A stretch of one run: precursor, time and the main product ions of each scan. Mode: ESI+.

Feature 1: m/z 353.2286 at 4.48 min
m/z & Int. \\
83.079 & 5.5 \\
89.054 & 5.5 \\
96.081 & 6.6 \\
115.056 & 5.0 \\
187.024 & 4.3 \\
201.947 & 5.8 \\
225.095 & 4.5 \\
228.911 & 4.3 \\
235.135 & 5.0 \\
251.097 & 4.3 \\
261.221 & 5.1 \\
335.264 & 4.0 \\
337.999 & 6.3 \\
353.229 & 100.0 \\

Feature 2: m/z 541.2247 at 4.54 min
m/z & Int. \\
89.058 & 19.2 \\
159.121 & 14.3 \\
171.133 & 12.1 \\
201.042 & 8.4 \\
241.124 & 8.8 \\
315.258 & 8.8 \\
361.168 & 11.2 \\
421.182 & 16.1 \\
456.785 & 10.4 \\
481.208 & 21.9 \\
482.207 & 8.6 \\
533.281 & 9.6 \\
539.210 & 11.5 \\
541.225 & 100.0 \\

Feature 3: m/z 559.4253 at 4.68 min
m/z & Int. \\
89.056 & 12.4 \\
117.090 & 62.7 \\
118.094 & 19.4 \\
131.071 & 16.0 \\
133.087 & 19.4 \\
159.137 & 17.0 \\
175.134 & 100.0 \\
176.138 & 17.4 \\
233.176 & 27.1 \\
234.184 & 12.1 \\
291.214 & 24.5 \\
367.271 & 29.3 \\
541.397 & 82.6 \\
559.425 & 53.0 \\

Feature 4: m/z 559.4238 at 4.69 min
m/z & Int. \\
89.061 & 24.7 \\
115.078 & 18.3 \\
117.091 & 99.7 \\
133.083 & 20.1 \\
135.111 & 15.8 \\
161.131 & 24.3 \\
175.132 & 86.9 \\
176.130 & 13.6 \\
233.176 & 37.1 \\
291.217 & 19.6 \\
349.266 & 25.8 \\
541.397 & 100.0 \\
542.401 & 32.9 \\
559.428 & 44.1 \\

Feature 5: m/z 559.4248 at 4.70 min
m/z & Int. \\
89.061 & 29.7 \\
116.076 & 10.6 \\
117.091 & 98.1 \\
175.134 & 85.9 \\
176.137 & 26.4 \\
195.109 & 12.0 \\
233.175 & 35.5 \\
234.182 & 13.2 \\
291.213 & 35.2 \\
517.276 & 10.8 \\
541.396 & 97.1 \\
542.399 & 23.0 \\
557.299 & 100.0 \\
559.432 & 47.2 \\

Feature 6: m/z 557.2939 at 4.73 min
m/z & Int. \\
117.088 & 13.6 \\
131.070 & 14.4 \\
133.088 & 9.5 \\
175.132 & 16.4 \\
177.108 & 6.7 \\
181.055 & 5.0 \\
199.147 & 5.6 \\
203.107 & 4.5 \\
449.225 & 4.8 \\
541.385 & 7.4 \\
542.403 & 6.9 \\
555.256 & 4.7 \\
555.286 & 6.8 \\
557.295 & 100.0 \\

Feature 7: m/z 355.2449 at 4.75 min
m/z & Int. \\
101.061 & 9.8 \\
109.968 & 9.8 \\
147.115 & 10.7 \\
161.131 & 14.9 \\
164.155 & 11.0 \\
173.095 & 10.7 \\
177.136 & 11.3 \\
201.167 & 10.4 \\
215.173 & 11.9 \\
289.268 & 11.3 \\
295.164 & 12.8 \\
337.190 & 15.2 \\
353.177 & 13.1 \\
355.248 & 100.0 \\

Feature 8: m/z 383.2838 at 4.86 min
m/z & Int. \\
89.059 & 1.7 \\
133.083 & 1.1 \\
171.138 & 100.0 \\
172.141 & 12.6 \\
173.142 & 1.0 \\
365.254 & 11.6 \\
366.253 & 2.0 \\

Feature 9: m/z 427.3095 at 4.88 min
m/z & Int. \\
89.060 & 2.0 \\
133.086 & 2.4 \\
171.139 & 100.0 \\
172.142 & 12.2 \\
177.114 & 1.3 \\
225.008 & 1.2 \\
409.280 & 17.4 \\
410.284 & 5.5 \\
425.216 & 1.1 \\
427.310 & 2.0 \\

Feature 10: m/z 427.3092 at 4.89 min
m/z & Int. \\
89.059 & 2.3 \\
133.086 & 3.8 \\
171.138 & 100.0 \\
172.142 & 12.0 \\
177.111 & 1.4 \\
409.279 & 15.3 \\
410.286 & 5.3 \\

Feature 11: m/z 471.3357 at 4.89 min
m/z & Int. \\
89.059 & 4.9 \\
133.086 & 2.6 \\
147.117 & 1.7 \\
171.139 & 100.0 \\
172.143 & 11.5 \\
173.145 & 1.2 \\
225.004 & 1.1 \\
453.305 & 17.7 \\
454.310 & 4.9 \\
468.232 & 1.2 \\
469.205 & 4.5 \\
471.335 & 4.5 \\

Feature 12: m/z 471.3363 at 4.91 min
m/z & Int. \\
89.059 & 2.5 \\
133.087 & 3.3 \\
171.139 & 100.0 \\
172.142 & 11.6 \\
177.112 & 1.8 \\
453.306 & 14.1 \\
454.310 & 5.1 \\
469.205 & 2.2 \\
471.335 & 4.1 \\

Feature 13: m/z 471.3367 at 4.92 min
m/z & Int. \\
89.060 & 4.3 \\
127.113 & 1.4 \\
133.087 & 3.6 \\
171.138 & 100.0 \\
172.142 & 11.2 \\
177.112 & 1.3 \\
225.005 & 1.3 \\
303.217 & 1.1 \\
453.306 & 17.1 \\
454.310 & 5.4 \\
455.317 & 1.2 \\
469.207 & 1.8 \\
471.337 & 4.6 \\

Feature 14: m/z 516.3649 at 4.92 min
m/z & Int. \\
89.060 & 4.8 \\
133.087 & 4.8 \\
171.138 & 100.0 \\
172.142 & 12.6 \\
177.113 & 2.5 \\
303.216 & 1.5 \\
497.332 & 19.5 \\
498.333 & 3.9 \\
514.359 & 24.6 \\
516.365 & 1.6 \\

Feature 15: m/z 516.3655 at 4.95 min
m/z & Int. \\
89.060 & 3.5 \\
133.086 & 4.0 \\
171.139 & 100.0 \\
172.142 & 9.3 \\
177.114 & 1.2 \\
303.218 & 1.0 \\
497.333 & 15.1 \\
498.338 & 5.0 \\
499.333 & 1.5 \\
514.359 & 22.9 \\
516.364 & 2.0 \\

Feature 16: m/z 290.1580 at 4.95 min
m/z & Int. \\
86.095 & 12.5 \\
139.054 & 10.7 \\
152.060 & 12.2 \\
161.061 & 11.0 \\
164.032 & 11.3 \\
165.055 & 10.1 \\
172.142 & 18.6 \\
174.008 & 10.1 \\
190.080 & 14.6 \\
196.084 & 18.0 \\
218.115 & 11.6 \\
251.077 & 18.0 \\
259.009 & 15.6 \\
290.158 & 100.0 \\

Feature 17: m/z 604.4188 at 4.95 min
m/z & Int. \\
89.060 & 5.6 \\
133.086 & 6.0 \\
171.139 & 100.0 \\
172.142 & 11.3 \\
173.145 & 1.2 \\
177.111 & 3.1 \\
215.164 & 1.1 \\
303.221 & 1.4 \\
585.385 & 13.1 \\
586.387 & 5.1 \\
587.393 & 1.3 \\
602.410 & 50.8 \\
604.419 & 4.2 \\

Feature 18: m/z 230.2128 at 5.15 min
m/z & Int. \\
86.100 & 8.2 \\
123.986 & 15.1 \\
170.151 & 8.0 \\
173.128 & 11.1 \\
187.065 & 6.6 \\
202.220 & 73.5 \\
203.220 & 8.2 \\
211.127 & 6.6 \\
212.199 & 22.5 \\
230.213 & 100.0 \\

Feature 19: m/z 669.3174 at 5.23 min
m/z & Int. \\
131.070 & 7.8 \\
133.090 & 8.7 \\
222.132 & 7.9 \\
335.161 & 8.6 \\
357.150 & 100.0 \\
358.119 & 7.9 \\
358.159 & 10.0 \\
359.137 & 12.4 \\
375.159 & 11.7 \\
489.337 & 17.0 \\
551.313 & 7.9 \\
571.343 & 16.0 \\
666.378 & 8.3 \\
669.311 & 38.1 \\

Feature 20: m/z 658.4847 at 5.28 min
m/z & Int. \\
101.097 & 14.7 \\
115.076 & 21.1 \\
117.089 & 98.2 \\
133.088 & 13.3 \\
175.132 & 100.0 \\
176.137 & 16.1 \\
233.176 & 71.2 \\
269.218 & 15.7 \\
291.214 & 30.0 \\
330.207 & 19.5 \\
335.167 & 32.6 \\
349.259 & 36.6 \\
655.320 & 13.3 \\
658.486 & 13.3 \\

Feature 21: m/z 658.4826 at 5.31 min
m/z & Int. \\
117.091 & 100.0 \\
118.094 & 9.9 \\
121.103 & 12.1 \\
175.133 & 40.2 \\
176.134 & 11.9 \\
233.176 & 20.5 \\
243.148 & 11.2 \\
269.212 & 19.6 \\
349.169 & 9.9 \\
349.255 & 17.1 \\
407.295 & 18.6 \\
595.298 & 10.4 \\
655.330 & 13.2 \\
656.431 & 10.8 \\

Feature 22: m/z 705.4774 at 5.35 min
m/z & Int. \\
171.115 & 7.4 \\
175.097 & 8.1 \\
175.147 & 8.1 \\
215.182 & 12.4 \\
243.209 & 11.3 \\
357.280 & 100.0 \\
358.283 & 24.7 \\
373.274 & 17.8 \\
375.290 & 8.9 \\
387.162 & 10.9 \\
405.164 & 12.7 \\
423.172 & 24.5 \\
699.330 & 10.6 \\
700.338 & 9.8 \\

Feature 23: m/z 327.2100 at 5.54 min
m/z & Int. \\
81.071 & 2.7 \\
91.053 & 8.6 \\
105.072 & 5.9 \\
105.950 & 3.4 \\
117.052 & 3.1 \\
159.010 & 3.9 \\
171.010 & 4.6 \\
185.028 & 5.7 \\
199.052 & 3.8 \\
200.112 & 2.7 \\
216.143 & 2.4 \\
288.066 & 2.8 \\
325.188 & 2.5 \\
327.213 & 100.0 \\

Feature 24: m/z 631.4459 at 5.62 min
m/z & Int. \\
89.060 & 3.3 \\
133.086 & 6.5 \\
177.113 & 3.0 \\
199.170 & 100.0 \\
200.174 & 12.2 \\
331.250 & 1.2 \\
613.417 & 10.5 \\
614.421 & 3.4 \\
615.422 & 1.2 \\
631.447 & 13.8 \\

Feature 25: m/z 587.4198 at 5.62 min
m/z & Int. \\
89.060 & 4.3 \\
133.086 & 5.0 \\
177.112 & 2.5 \\
199.170 & 100.0 \\
200.173 & 14.4 \\
201.179 & 1.2 \\
243.195 & 1.1 \\
331.247 & 1.5 \\
569.391 & 16.0 \\
570.394 & 3.4 \\
584.278 & 2.1 \\
587.418 & 12.3 \\

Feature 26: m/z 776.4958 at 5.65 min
m/z & Int. \\
89.061 & 13.3 \\
177.114 & 20.2 \\
199.170 & 100.0 \\
200.171 & 13.8 \\
221.136 & 12.7 \\
401.167 & 27.7 \\
419.177 & 33.8 \\
437.190 & 31.6 \\
693.476 & 35.9 \\
709.339 & 12.9 \\
727.352 & 31.6 \\
728.361 & 23.2 \\
751.358 & 12.3 \\
776.498 & 42.8 \\

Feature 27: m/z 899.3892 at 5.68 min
m/z & Int. \\
133.085 & 31.9 \\
145.101 & 11.3 \\
177.118 & 18.1 \\
277.193 & 20.2 \\
309.184 & 13.3 \\
337.218 & 18.1 \\
338.220 & 11.9 \\
820.594 & 20.0 \\
839.385 & 15.0 \\
840.396 & 16.5 \\
895.451 & 17.3 \\
896.443 & 11.3 \\
897.406 & 43.5 \\
899.394 & 100.0 \\

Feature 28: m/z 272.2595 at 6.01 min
m/z & Int. \\
87.045 & 13.4 \\
111.082 & 7.6 \\
127.042 & 10.0 \\
136.125 & 8.1 \\
143.104 & 8.1 \\
169.105 & 9.3 \\
185.100 & 6.6 \\
212.217 & 6.3 \\
212.242 & 9.0 \\
218.190 & 7.3 \\
230.252 & 37.1 \\
235.165 & 6.8 \\
238.214 & 7.1 \\
272.261 & 100.0 \\

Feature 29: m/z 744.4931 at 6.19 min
m/z & Int. \\
89.060 & 17.8 \\
121.066 & 3.5 \\
131.070 & 3.3 \\
133.086 & 18.5 \\
177.113 & 10.0 \\
221.137 & 3.5 \\
227.201 & 100.0 \\
228.205 & 12.9 \\
247.207 & 10.2 \\
291.232 & 7.7 \\
729.497 & 7.4 \\
735.980 & 7.9 \\
736.481 & 4.7 \\
744.494 & 46.2 \\

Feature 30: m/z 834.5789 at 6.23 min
m/z & Int. \\
87.044 & 2.6 \\
89.060 & 11.8 \\
133.087 & 14.6 \\
177.113 & 5.6 \\
221.141 & 2.1 \\
227.202 & 100.0 \\
228.205 & 15.4 \\
229.207 & 2.2 \\
247.207 & 3.2 \\
817.552 & 2.0 \\
818.548 & 1.7 \\
832.547 & 6.7 \\
833.050 & 5.6 \\
834.579 & 42.9 \\

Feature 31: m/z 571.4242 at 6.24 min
m/z & Int. \\
89.060 & 4.8 \\
133.086 & 5.6 \\
177.113 & 2.7 \\
221.138 & 1.3 \\
227.202 & 100.0 \\
228.205 & 15.3 \\
229.208 & 1.1 \\
553.396 & 13.7 \\
554.399 & 4.7 \\
571.424 & 9.4 \\

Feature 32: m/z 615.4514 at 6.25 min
m/z & Int. \\
89.060 & 4.9 \\
133.086 & 6.0 \\
177.113 & 3.6 \\
221.139 & 1.4 \\
227.202 & 100.0 \\
228.205 & 15.4 \\
229.208 & 1.4 \\
597.421 & 17.1 \\
598.424 & 5.6 \\
599.427 & 1.1 \\
615.451 & 18.7 \\

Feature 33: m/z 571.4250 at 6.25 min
m/z & Int. \\
89.060 & 4.4 \\
133.086 & 4.9 \\
177.113 & 2.7 \\
227.202 & 100.0 \\
228.205 & 16.2 \\
229.209 & 1.4 \\
553.396 & 13.2 \\
554.398 & 4.7 \\
571.425 & 8.9 \\

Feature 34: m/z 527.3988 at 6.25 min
m/z & Int. \\
89.060 & 3.7 \\
133.086 & 3.9 \\
177.113 & 1.6 \\
227.202 & 100.0 \\
228.205 & 14.6 \\
229.207 & 1.6 \\
509.370 & 13.9 \\
510.373 & 4.4 \\
527.400 & 4.5 \\

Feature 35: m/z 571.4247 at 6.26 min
m/z & Int. \\
89.060 & 4.0 \\
133.086 & 5.6 \\
177.113 & 2.6 \\
221.139 & 1.3 \\
227.201 & 100.0 \\
228.205 & 15.0 \\
229.206 & 1.5 \\
553.395 & 20.5 \\
554.398 & 6.4 \\
555.401 & 1.3 \\
571.424 & 13.7 \\

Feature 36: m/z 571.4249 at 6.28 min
m/z & Int. \\
89.060 & 4.8 \\
133.087 & 5.2 \\
177.113 & 2.5 \\
221.139 & 1.0 \\
227.201 & 100.0 \\
228.205 & 13.3 \\
229.208 & 1.4 \\
553.395 & 13.9 \\
554.398 & 4.5 \\
571.424 & 9.0 \\

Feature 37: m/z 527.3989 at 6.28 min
m/z & Int. \\
89.060 & 3.6 \\
133.085 & 4.4 \\
177.112 & 1.6 \\
227.201 & 100.0 \\
228.205 & 15.3 \\
229.207 & 1.4 \\
509.369 & 14.1 \\
510.371 & 4.3 \\
527.397 & 5.0 \\

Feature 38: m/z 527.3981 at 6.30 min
m/z & Int. \\
89.060 & 4.1 \\
133.086 & 4.2 \\
177.113 & 2.5 \\
221.138 & 1.0 \\
227.201 & 100.0 \\
228.205 & 15.3 \\
229.207 & 1.5 \\
509.368 & 15.6 \\
510.373 & 4.2 \\
527.398 & 5.0 \\

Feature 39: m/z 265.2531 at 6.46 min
m/z & Int. \\
81.070 & 6.0 \\
83.086 & 7.1 \\
95.084 & 14.9 \\
97.101 & 8.0 \\
109.101 & 5.3 \\
111.119 & 8.0 \\
121.101 & 8.6 \\
123.117 & 6.6 \\
135.117 & 8.3 \\
137.134 & 6.0 \\
149.133 & 8.2 \\
247.242 & 34.5 \\
248.248 & 8.6 \\
265.254 & 100.0 \\

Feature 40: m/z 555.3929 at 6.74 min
m/z & Int. \\
89.059 & 3.5 \\
131.073 & 1.1 \\
133.088 & 3.5 \\
188.106 & 2.1 \\
205.107 & 1.1 \\
227.202 & 100.0 \\
228.206 & 12.9 \\
229.206 & 2.1 \\
231.212 & 3.1 \\
255.232 & 7.2 \\
257.227 & 3.9 \\
433.297 & 2.1 \\
553.327 & 4.0 \\
555.395 & 9.5 \\

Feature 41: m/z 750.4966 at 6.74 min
m/z & Int. \\
89.060 & 24.9 \\
133.089 & 21.7 \\
159.118 & 24.7 \\
177.114 & 35.2 \\
291.234 & 34.7 \\
311.270 & 21.6 \\
453.299 & 22.8 \\
513.323 & 19.8 \\
573.340 & 27.9 \\
633.359 & 39.0 \\
671.391 & 22.0 \\
693.380 & 55.4 \\
748.442 & 28.6 \\
750.500 & 100.0 \\

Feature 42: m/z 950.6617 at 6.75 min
m/z & Int. \\
87.045 & 2.4 \\
89.058 & 10.6 \\
121.102 & 2.0 \\
133.087 & 7.7 \\
177.113 & 8.2 \\
213.168 & 1.8 \\
255.232 & 100.0 \\
256.235 & 13.1 \\
283.262 & 8.5 \\
727.406 & 2.1 \\
896.474 & 1.9 \\
947.559 & 2.3 \\
948.590 & 1.8 \\
950.661 & 35.6 \\

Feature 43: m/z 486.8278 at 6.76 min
m/z & Int. \\
85.101 & 4.1 \\
89.059 & 9.5 \\
133.085 & 10.2 \\
221.138 & 7.0 \\
232.130 & 3.7 \\
233.221 & 5.4 \\
255.232 & 100.0 \\
256.236 & 16.2 \\
293.218 & 3.9 \\
305.252 & 8.4 \\
333.184 & 3.6 \\
413.246 & 4.0 \\
413.288 & 4.4 \\
485.273 & 24.3 \\

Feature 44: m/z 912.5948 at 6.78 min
m/z & Int. \\
89.060 & 3.4 \\
133.084 & 4.0 \\
177.113 & 3.2 \\
255.234 & 10.9 \\
256.235 & 9.1 \\
257.239 & 3.7 \\
849.429 & 1.8 \\
851.446 & 2.1 \\
908.642 & 12.7 \\
909.443 & 10.6 \\
909.614 & 2.6 \\
909.653 & 2.9 \\
910.459 & 3.9 \\
912.595 & 100.0 \\

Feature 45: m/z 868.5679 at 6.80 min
m/z & Int. \\
133.085 & 3.2 \\
177.114 & 2.0 \\
255.234 & 10.1 \\
256.237 & 6.7 \\
257.239 & 2.5 \\
639.357 & 1.9 \\
640.360 & 1.2 \\
864.529 & 1.5 \\
864.621 & 6.3 \\
865.624 & 3.7 \\
868.568 & 100.0 \\

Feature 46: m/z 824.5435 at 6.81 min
m/z & Int. \\
89.060 & 1.4 \\
133.087 & 1.4 \\
255.233 & 6.0 \\
256.235 & 7.4 \\
257.239 & 3.9 \\
595.331 & 2.5 \\
820.595 & 6.4 \\
821.600 & 3.4 \\
824.542 & 100.0 \\

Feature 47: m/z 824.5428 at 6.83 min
m/z & Int. \\
133.086 & 1.8 \\
255.232 & 7.7 \\
256.237 & 6.2 \\
257.239 & 3.3 \\
595.330 & 1.7 \\
820.600 & 5.4 \\
821.596 & 3.2 \\
824.543 & 100.0 \\

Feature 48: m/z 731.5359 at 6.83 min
m/z & Int. \\
89.060 & 4.9 \\
133.087 & 6.3 \\
177.113 & 2.1 \\
255.233 & 100.0 \\
256.236 & 17.3 \\
257.239 & 1.8 \\
713.505 & 4.9 \\
714.517 & 1.4 \\
731.534 & 16.1 \\

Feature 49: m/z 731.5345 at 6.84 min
m/z & Int. \\
89.060 & 4.5 \\
133.086 & 6.6 \\
177.112 & 1.8 \\
255.233 & 100.0 \\
256.236 & 16.2 \\
257.239 & 1.8 \\
713.507 & 5.7 \\
714.511 & 2.8 \\
731.535 & 16.2 \\

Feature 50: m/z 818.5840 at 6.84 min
m/z & Int. \\
87.044 & 1.1 \\
89.060 & 4.9 \\
133.086 & 6.1 \\
177.112 & 2.7 \\
255.233 & 100.0 \\
256.236 & 15.0 \\
257.238 & 2.0 \\
299.261 & 1.5 \\
337.295 & 1.3 \\
801.561 & 3.7 \\
802.567 & 1.7 \\
816.564 & 1.0 \\
818.583 & 47.4 \\

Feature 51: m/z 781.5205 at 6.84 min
m/z & Int. \\
779.513 & 100.0 \\
781.520 & 10.6 \\

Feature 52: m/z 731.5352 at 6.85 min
m/z & Int. \\
89.060 & 4.9 \\
133.086 & 5.4 \\
177.112 & 2.3 \\
255.233 & 100.0 \\
256.236 & 16.9 \\
257.240 & 2.2 \\
299.259 & 1.3 \\
713.504 & 9.7 \\
714.509 & 3.5 \\
731.535 & 29.0 \\

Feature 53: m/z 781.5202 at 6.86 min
m/z & Int. \\
551.299 & 1.2 \\
779.513 & 100.0 \\
781.519 & 10.5 \\

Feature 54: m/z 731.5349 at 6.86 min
m/z & Int. \\
89.060 & 4.6 \\
133.087 & 5.7 \\
177.112 & 2.2 \\
255.233 & 100.0 \\
256.236 & 16.7 \\
257.240 & 2.2 \\
299.259 & 1.1 \\
713.504 & 6.3 \\
714.506 & 2.3 \\
731.534 & 17.7 \\

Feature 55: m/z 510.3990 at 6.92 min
m/z & Int. \\
89.060 & 2.3 \\
133.088 & 1.9 \\
142.027 & 14.0 \\
147.119 & 2.3 \\
227.200 & 5.3 \\
255.233 & 100.0 \\
256.236 & 20.6 \\
257.241 & 2.0 \\
369.352 & 6.1 \\
370.355 & 2.9 \\
493.374 & 10.9 \\
494.378 & 3.7 \\
507.291 & 1.2 \\
510.401 & 9.3 \\

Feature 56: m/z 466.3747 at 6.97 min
m/z & Int. \\
133.086 & 1.3 \\
227.199 & 1.9 \\
255.233 & 100.0 \\
256.235 & 16.8 \\
257.237 & 1.7 \\
449.350 & 12.2 \\
450.350 & 3.4 \\
466.371 & 3.5 \\

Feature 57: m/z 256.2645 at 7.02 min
m/z & Int. \\
88.075 & 1.4 \\
102.092 & 1.2 \\
105.036 & 1.2 \\
116.113 & 2.5 \\
121.095 & 1.2 \\
139.113 & 1.3 \\
142.087 & 1.6 \\
158.153 & 1.3 \\
199.094 & 2.2 \\
214.249 & 1.4 \\
215.261 & 1.1 \\
237.224 & 1.3 \\
240.158 & 1.5 \\
256.265 & 100.0 \\

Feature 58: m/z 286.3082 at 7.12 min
m/z & Int. \\
85.101 & 9.1 \\
87.050 & 12.4 \\
167.105 & 10.7 \\
268.305 & 13.8 \\
284.267 & 10.4 \\
286.310 & 100.0 \\

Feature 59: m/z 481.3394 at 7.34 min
m/z & Int. \\
87.045 & 4.6 \\
89.058 & 6.7 \\
95.086 & 3.6 \\
133.087 & 23.8 \\
151.098 & 3.1 \\
177.109 & 7.5 \\
221.137 & 7.9 \\
239.239 & 3.9 \\
283.190 & 3.1 \\
283.264 & 100.0 \\
284.222 & 3.6 \\
284.266 & 9.6 \\
464.348 & 3.2 \\
479.335 & 5.2 \\

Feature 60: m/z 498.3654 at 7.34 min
m/z & Int. \\
89.061 & 5.4 \\
133.085 & 4.6 \\
162.108 & 3.3 \\
177.112 & 4.7 \\
283.222 & 3.6 \\
283.263 & 100.0 \\
284.265 & 25.2 \\
285.274 & 6.3 \\
307.259 & 3.9 \\
373.209 & 6.3 \\
377.221 & 3.5 \\
479.401 & 6.5 \\
492.331 & 6.5 \\
495.331 & 7.8 \\

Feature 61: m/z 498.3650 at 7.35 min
m/z & Int. \\
89.059 & 11.7 \\
109.100 & 3.5 \\
123.117 & 3.4 \\
133.087 & 7.2 \\
177.112 & 4.0 \\
188.105 & 3.4 \\
239.234 & 7.5 \\
283.264 & 100.0 \\
284.267 & 15.0 \\
359.267 & 3.2 \\
441.325 & 5.4 \\
492.330 & 4.2 \\
495.335 & 3.8 \\
496.326 & 6.0 \\

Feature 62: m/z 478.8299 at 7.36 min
m/z & Int. \\
89.060 & 12.5 \\
131.071 & 4.7 \\
133.085 & 9.1 \\
177.115 & 11.9 \\
229.158 & 4.3 \\
239.237 & 5.9 \\
240.243 & 7.9 \\
254.148 & 5.9 \\
276.155 & 4.5 \\
283.264 & 100.0 \\
284.266 & 23.8 \\
351.193 & 4.2 \\
470.316 & 5.5 \\
470.824 & 4.5 \\

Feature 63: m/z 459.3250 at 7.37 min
m/z & Int. \\
89.059 & 15.8 \\
117.090 & 9.7 \\
131.069 & 8.3 \\
133.085 & 13.3 \\
177.114 & 5.7 \\
187.157 & 5.2 \\
221.136 & 5.0 \\
254.261 & 5.6 \\
283.229 & 7.4 \\
283.263 & 100.0 \\
284.271 & 23.0 \\
365.032 & 4.3 \\
445.122 & 4.3 \\
457.350 & 29.5 \\

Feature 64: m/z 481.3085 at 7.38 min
m/z & Int. \\
89.059 & 9.4 \\
133.085 & 5.3 \\
177.111 & 4.1 \\
179.129 & 2.0 \\
188.103 & 1.9 \\
210.116 & 3.4 \\
221.132 & 2.4 \\
240.239 & 2.0 \\
283.263 & 73.4 \\
284.266 & 15.1 \\
307.215 & 2.0 \\
470.310 & 2.0 \\
479.344 & 3.9 \\
481.309 & 100.0 \\

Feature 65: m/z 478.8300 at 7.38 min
m/z & Int. \\
87.043 & 8.9 \\
89.058 & 18.0 \\
133.085 & 8.6 \\
188.104 & 4.2 \\
210.116 & 4.8 \\
221.227 & 3.3 \\
232.141 & 4.2 \\
239.239 & 6.2 \\
264.269 & 4.7 \\
283.263 & 100.0 \\
284.265 & 15.6 \\
419.252 & 3.4 \\
471.309 & 3.5 \\
478.835 & 5.1 \\

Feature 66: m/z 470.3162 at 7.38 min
m/z & Int. \\
89.063 & 7.9 \\
95.086 & 7.0 \\
103.034 & 5.1 \\
125.135 & 6.7 \\
147.079 & 5.3 \\
149.099 & 5.0 \\
176.110 & 4.9 \\
205.104 & 9.3 \\
239.241 & 7.0 \\
283.262 & 100.0 \\
284.266 & 17.3 \\
322.313 & 6.3 \\
397.258 & 5.3 \\
467.339 & 6.7 \\

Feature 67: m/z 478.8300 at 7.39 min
m/z & Int. \\
89.060 & 20.2 \\
124.081 & 5.5 \\
133.083 & 8.1 \\
134.095 & 6.9 \\
166.095 & 11.8 \\
177.114 & 6.4 \\
221.143 & 6.5 \\
239.236 & 9.0 \\
255.233 & 11.5 \\
283.184 & 6.4 \\
283.264 & 100.0 \\
284.268 & 13.8 \\
351.207 & 7.1 \\
470.313 & 5.0 \\

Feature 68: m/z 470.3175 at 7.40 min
m/z & Int. \\
89.062 & 13.7 \\
95.088 & 10.5 \\
109.098 & 9.2 \\
123.117 & 10.5 \\
133.084 & 11.3 \\
139.102 & 7.7 \\
146.056 & 10.9 \\
188.068 & 10.9 \\
235.160 & 6.9 \\
242.861 & 6.9 \\
283.265 & 100.0 \\
284.269 & 9.9 \\
297.241 & 6.9 \\
322.313 & 15.4 \\

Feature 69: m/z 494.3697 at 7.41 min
m/z & Int. \\
103.079 & 5.0 \\
105.064 & 4.5 \\
146.092 & 4.4 \\
155.178 & 4.5 \\
171.124 & 4.4 \\
255.192 & 4.8 \\
255.232 & 100.0 \\
283.264 & 26.9 \\
284.281 & 6.1 \\
307.728 & 6.9 \\
377.279 & 4.8 \\
393.219 & 6.0 \\
449.338 & 6.0 \\
494.375 & 36.5 \\

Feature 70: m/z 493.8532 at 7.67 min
m/z & Int. \\
85.100 & 6.2 \\
89.059 & 19.4 \\
117.091 & 6.4 \\
133.084 & 17.4 \\
177.113 & 14.0 \\
221.136 & 21.1 \\
232.132 & 5.6 \\
239.142 & 6.3 \\
283.263 & 100.0 \\
284.266 & 33.0 \\
285.268 & 4.9 \\
477.379 & 17.0 \\
478.381 & 8.8 \\
485.341 & 9.2 \\

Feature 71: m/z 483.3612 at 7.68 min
m/z & Int. \\
97.102 & 8.9 \\
123.114 & 4.9 \\
133.086 & 8.8 \\
148.174 & 5.1 \\
177.114 & 11.0 \\
188.105 & 10.9 \\
362.225 & 7.8 \\
370.737 & 4.8 \\
378.221 & 4.7 \\
478.373 & 4.7 \\
481.273 & 5.1 \\
481.352 & 100.0 \\
481.816 & 11.9 \\
483.355 & 10.8 \\

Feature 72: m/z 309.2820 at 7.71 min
m/z & Int. \\
79.057 & 5.6 \\
83.085 & 7.4 \\
85.100 & 8.8 \\
95.066 & 7.7 \\
111.122 & 8.6 \\
113.122 & 9.1 \\
119.090 & 4.4 \\
187.076 & 5.1 \\
268.308 & 5.1 \\
270.280 & 6.0 \\
272.881 & 6.0 \\
274.097 & 6.0 \\
307.250 & 4.9 \\
309.280 & 100.0 \\

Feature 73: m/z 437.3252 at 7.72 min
m/z & Int. \\
80.971 & 2.0 \\
89.057 & 1.7 \\
98.984 & 33.7 \\
113.095 & 1.5 \\
133.085 & 2.1 \\
137.851 & 2.9 \\
145.967 & 1.6 \\
189.163 & 1.6 \\
221.143 & 2.9 \\
296.955 & 1.6 \\
311.278 & 1.5 \\
377.256 & 1.6 \\
407.369 & 1.6 \\
437.327 & 100.0 \\

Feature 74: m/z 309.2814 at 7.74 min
m/z & Int. \\
81.069 & 5.8 \\
83.086 & 6.9 \\
87.046 & 6.4 \\
95.085 & 8.9 \\
98.060 & 6.4 \\
98.103 & 5.1 \\
113.062 & 7.7 \\
155.113 & 9.7 \\
184.139 & 6.2 \\
204.901 & 5.3 \\
239.247 & 5.8 \\
287.695 & 6.6 \\
307.316 & 6.4 \\
309.279 & 100.0 \\

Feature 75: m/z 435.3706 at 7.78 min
m/z & Int. \\
98.985 & 100.0 \\
109.104 & 7.8 \\
116.993 & 10.1 \\
117.092 & 6.0 \\
119.072 & 5.4 \\
198.993 & 7.1 \\
230.007 & 4.8 \\
267.187 & 6.3 \\
283.267 & 4.8 \\
310.249 & 4.8 \\
310.286 & 7.3 \\
363.138 & 6.0 \\
433.113 & 5.4 \\
433.297 & 9.1 \\

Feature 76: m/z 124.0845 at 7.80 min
m/z & Int. \\
81.070 & 9.3 \\
83.059 & 8.7 \\
107.061 & 5.4 \\
124.086 & 100.0 \\

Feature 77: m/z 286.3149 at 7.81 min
m/z & Int. \\
84.087 & 9.1 \\
86.105 & 6.5 \\
165.166 & 10.0 \\
243.909 & 7.1 \\
249.188 & 6.2 \\
284.284 & 7.7 \\
284.306 & 14.2 \\
286.312 & 100.0 \\

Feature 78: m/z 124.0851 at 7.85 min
m/z & Int. \\
83.060 & 7.0 \\
101.947 & 4.8 \\
124.088 & 100.0 \\

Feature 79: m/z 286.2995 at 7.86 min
m/z & Int. \\
126.101 & 45.8 \\
156.150 & 56.2 \\
265.034 & 37.5 \\
284.280 & 100.0 \\
284.330 & 64.6 \\

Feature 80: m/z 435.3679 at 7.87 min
m/z & Int. \\
98.984 & 100.0 \\
99.108 & 6.7 \\
103.074 & 7.2 \\
104.044 & 9.6 \\
116.995 & 22.8 \\
149.021 & 6.2 \\
169.074 & 6.7 \\
177.165 & 7.5 \\
193.121 & 6.7 \\
229.006 & 9.4 \\
239.146 & 6.5 \\
267.178 & 8.4 \\
301.197 & 6.5 \\
309.274 & 7.0 \\

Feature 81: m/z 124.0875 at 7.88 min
m/z & Int. \\
123.093 & 11.5 \\
124.039 & 10.3 \\
124.056 & 5.2 \\
124.085 & 100.0 \\

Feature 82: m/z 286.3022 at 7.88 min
m/z & Int. \\
187.152 & 89.3 \\
201.052 & 67.8 \\
227.195 & 60.7 \\
262.860 & 100.0 \\
268.258 & 92.9 \\
273.013 & 89.3 \\
284.299 & 89.3 \\
284.345 & 96.4 \\

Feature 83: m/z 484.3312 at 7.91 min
m/z & Int. \\
82.075 & 8.7 \\
89.062 & 9.7 \\
103.033 & 9.3 \\
133.085 & 31.2 \\
144.077 & 12.5 \\
151.153 & 8.3 \\
177.111 & 13.8 \\
227.204 & 17.2 \\
307.174 & 9.1 \\
310.087 & 8.5 \\
311.293 & 100.0 \\
312.299 & 14.8 \\
481.339 & 8.3 \\
481.381 & 8.9 \\

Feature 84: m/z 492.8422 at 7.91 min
m/z & Int. \\
89.059 & 28.4 \\
96.091 & 4.9 \\
97.106 & 5.7 \\
133.087 & 20.9 \\
134.085 & 5.8 \\
171.141 & 7.9 \\
177.110 & 10.2 \\
199.125 & 4.8 \\
221.142 & 13.3 \\
267.264 & 4.7 \\
297.287 & 6.0 \\
311.294 & 100.0 \\
312.299 & 18.8 \\
313.314 & 5.0 \\

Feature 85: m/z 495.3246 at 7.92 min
m/z & Int. \\
83.086 & 2.3 \\
87.045 & 3.5 \\
89.058 & 3.9 \\
95.088 & 2.9 \\
124.080 & 3.2 \\
133.086 & 14.7 \\
134.094 & 2.0 \\
155.100 & 4.0 \\
177.110 & 3.6 \\
265.167 & 2.2 \\
311.294 & 100.0 \\
312.298 & 17.6 \\
484.335 & 2.8 \\
495.322 & 78.3 \\

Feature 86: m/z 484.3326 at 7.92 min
m/z & Int. \\
89.063 & 11.1 \\
97.097 & 3.7 \\
99.116 & 4.3 \\
123.120 & 6.8 \\
133.087 & 11.8 \\
177.110 & 4.9 \\
232.131 & 4.2 \\
267.267 & 4.4 \\
311.295 & 100.0 \\
312.299 & 19.8 \\
334.321 & 3.8 \\
463.055 & 3.5 \\
464.408 & 4.6 \\
481.350 & 6.4 \\

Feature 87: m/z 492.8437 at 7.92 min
m/z & Int. \\
80.055 & 4.3 \\
89.058 & 16.8 \\
102.066 & 3.5 \\
111.118 & 3.4 \\
133.085 & 14.5 \\
177.111 & 9.3 \\
199.133 & 3.6 \\
297.279 & 4.9 \\
311.261 & 6.7 \\
311.298 & 100.0 \\
312.269 & 3.7 \\
312.296 & 9.0 \\
351.202 & 2.8 \\
353.219 & 3.7 \\

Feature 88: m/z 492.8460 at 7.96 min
m/z & Int. \\
81.074 & 16.7 \\
85.096 & 16.7 \\
89.061 & 46.8 \\
96.100 & 20.4 \\
133.082 & 28.5 \\
134.083 & 19.4 \\
177.113 & 25.8 \\
265.164 & 17.7 \\
311.296 & 100.0 \\
312.297 & 36.5 \\
463.404 & 23.1 \\
480.068 & 22.6 \\
490.380 & 22.6 \\
491.332 & 21.5 \\

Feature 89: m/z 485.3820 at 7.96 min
m/z & Int. \\
85.105 & 2.4 \\
86.097 & 1.7 \\
95.088 & 1.4 \\
115.113 & 2.2 \\
233.179 & 2.3 \\
268.272 & 1.4 \\
311.295 & 13.0 \\
312.298 & 3.9 \\
313.295 & 1.7 \\
314.265 & 1.4 \\
338.336 & 1.4 \\
411.302 & 1.9 \\
483.329 & 2.2 \\
485.383 & 100.0 \\

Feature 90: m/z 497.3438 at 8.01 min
m/z & Int. \\
103.071 & 3.8 \\
117.085 & 3.6 \\
132.110 & 4.0 \\
134.063 & 3.8 \\
155.010 & 6.1 \\
188.106 & 4.3 \\
221.216 & 3.9 \\
239.150 & 3.5 \\
311.298 & 9.5 \\
494.533 & 3.6 \\
494.569 & 12.5 \\
495.335 & 7.9 \\
495.834 & 3.6 \\
497.344 & 100.0 \\

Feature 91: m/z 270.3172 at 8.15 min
m/z & Int. \\
90.902 & 3.0 \\
122.074 & 4.0 \\
175.040 & 3.2 \\
210.230 & 2.6 \\
212.135 & 3.4 \\
270.317 & 100.0 \\

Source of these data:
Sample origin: Homo sapiens
Acquired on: maXis impact HD
Material: stool (fecal swab)
Extract: 90% ethanol-water
Method: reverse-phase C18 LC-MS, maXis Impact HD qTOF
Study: American Gut Phase 1 - Metabolomics
Keywords: human, stool, fecal, metabolome
